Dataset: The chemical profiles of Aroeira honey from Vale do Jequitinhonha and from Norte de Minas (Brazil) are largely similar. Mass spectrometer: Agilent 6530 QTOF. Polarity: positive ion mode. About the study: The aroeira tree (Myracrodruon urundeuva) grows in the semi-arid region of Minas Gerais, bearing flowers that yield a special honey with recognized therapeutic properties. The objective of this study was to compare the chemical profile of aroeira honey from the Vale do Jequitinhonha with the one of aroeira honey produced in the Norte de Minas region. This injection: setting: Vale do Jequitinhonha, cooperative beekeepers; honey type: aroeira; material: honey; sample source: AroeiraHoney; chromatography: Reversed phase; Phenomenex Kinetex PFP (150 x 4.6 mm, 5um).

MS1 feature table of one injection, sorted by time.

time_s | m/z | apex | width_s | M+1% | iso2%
528 | 152.981 | 1.1e3 | 11 | - | -
528 | 111.084 | 1.0e3 | 4 | - | -
529 | 365.124 | 1.9e3 | 3 | - | -
529 | 465.183 | 1.7e3 | 6 | - | -
529 | 207.032 | 1.5e3 | 7 | - | -
529 | 129.101 | 1.1e3 | 2 | - | -
529 | 441.805 | 1.1e3 | 4 | - | -
529 | 149.057 | 2.1e3 | 12 | - | -
529 | 123.118 | 1.8e3 | 7 | - | -
529 | 169.121 | 1.7e3 | 4 | - | -
529 | 225.110 | 1.6e3 | 15 | - | -
529 | 151.112 | 1.5e3 | 5 | - | -
529 | 376.196 | 1.4e3 | 4 | - | -
529 | 247.108 | 1.4e3 | 3 | - | -
529 | 243.092 | 1.3e3 | 4 | - | -
529 | 194.118 | 1.1e3 | 14 | - | -
530 | 359.132 | 2.4e3 | 8 | 31 | -
530 | 399.125 | 1.1e3 | 8 | - | -
530 | 225.001 | 1.7e3 | 6 | - | -
530 | 297.240 | 1.4e3 | 7 | - | -
530 | 429.170 | 1.3e3 | 9 | - | -
530 | 167.062 | 1.2e3 | 6 | - | -
531 | 223.002 | 2.0e3 | 4 | - | -
531 | 387.146 | 1.9e3 | 6 | - | -
531 | 353.117 | 1.5e3 | 4 | - | -
531 | 222.014 | 1.4e3 | 5 | - | -
531 | 345.044 | 1.3e3 | 14 | - | -
531 | 411.160 | 1.3e3 | 6 | - | -
531 | 347.085 | 1.3e3 | 14 | - | -
531 | 587.194 | 1.2e3 | 2 | - | -
531 | 240.979 | 1.1e3 | 4 | - | -
531 | 425.053 | 4.7e3 | 5 | 14 | -
531 | 208.990 | 4.1e3 | 7 | - | -
531 | 264.980 | 4.1e3 | 6 | - | -
531 | 135.044 | 3.9e3 | 8 | - | -
531 | 629.092 | 3.4e3 | 4 | - | -
531 | 136.075 | 3.2e3 | 5 | - | -
531 | 329.171 | 1.8e3 | 9 | - | -
531 | 102.506 | 1.8e3 | 5 | - | -
531 | 681.223 | 1.5e3 | 5 | - | -
531 | 343.133 | 1.5e3 | 11 | - | -
531 | 310.147 | 1.3e3 | 3 | - | -
531 | 349.098 | 1.2e3 | 10 | - | -
531 | 275.049 | 1.1e3 | 7 | - | -
532 | 369.082 | 4.0e3 | 4 | - | -
532 | 357.115 | 3.9e3 | 4 | - | -
532 | 253.029 | 3.5e3 | 5 | - | -
532 | 254.952 | 3.0e3 | 6 | - | -
532 | 623.075 | 2.4e3 | 4 | - | -
532 | 431.068 | 2.3e3 | 5 | 26 | -
532 | 569.145 | 2.3e3 | 4 | - | -
532 | 176.038 | 2.1e3 | 3 | - | -
532 | 393.297 | 2.0e3 | 15 | - | -
532 | 193.017 | 1.8e3 | 7 | - | -
532 | 119.049 | 1.6e3 | 7 | - | -
532 | 315.156 | 1.6e3 | 37 | - | -
532 | 147.983 | 1.6e3 | 6 | - | -
532 | 805.133 | 1.4e3 | 3 | - | -
532 | 210.961 | 1.4e3 | 8 | - | -
532 | 303.010 | 1.3e3 | 7 | - | -
532 | 483.033 | 1.3e3 | 3 | - | -
532 | 589.193 | 1.2e3 | 4 | - | -
532 | 192.995 | 1.2e3 | 3 | - | -
532 | 210.982 | 1.2e3 | 6 | - | -
532 | 285.000 | 1.2e3 | 8 | - | -
532 | 384.156 | 1.1e3 | 9 | - | -
532 | 565.125 | 1.1e3 | 5 | - | -
532 | 401.032 | 4.5e3 | 4 | 23 | -
532 | 403.070 | 4.1e3 | 5 | 20 | -
532 | 300.979 | 3.8e3 | 6 | - | -
532 | 238.980 | 2.7e3 | 9 | - | -
532 | 234.032 | 2.7e3 | 6 | - | -
532 | 583.132 | 2.5e3 | 5 | 31 | -
532 | 235.028 | 2.2e3 | 7 | - | -
532 | 407.138 | 1.8e3 | 4 | - | -
532 | 107.049 | 1.8e3 | 7 | - | -
532 | 401.074 | 1.6e3 | 7 | - | -
532 | 827.109 | 1.5e3 | 4 | - | -
532 | 148.990 | 1.4e3 | 4 | - | -
532 | 136.051 | 1.4e3 | 5 | - | -
532 | 143.047 | 1.3e3 | 7 | - | -
532 | 154.523 | 1.2e3 | 4 | - | -
532 | 635.107 | 1.2e3 | 3 | - | -
532 | 371.077 | 1.1e3 | 4 | - | -
532 | 307.144 | 1.1e3 | 5 | - | -
533 | 373.182 | 4.6e3 | 5 | 19 | -
533 | 321.095 | 3.1e3 | 5 | - | -
533 | 118.981 | 3.1e3 | 6 | - | -
533 | 156.034 | 2.9e3 | 4 | - | -
533 | 449.076 | 2.2e3 | 5 | - | -
533 | 499.148 | 2.1e3 | 3 | - | -
533 | 123.099 | 1.8e3 | 23 | - | -
533 | 243.113 | 1.7e3 | 4 | - | -
533 | 108.057 | 1.5e3 | 5 | - | -
533 | 501.048 | 1.3e3 | 4 | - | -
533 | 263.021 | 1.3e3 | 6 | - | -
533 | 178.088 | 1.2e3 | 5 | - | -
533 | 206.993 | 1.2e3 | 4 | - | -
533 | 545.007 | 1.1e3 | 6 | - | -
533 | 175.006 | 1.1e3 | 6 | - | -
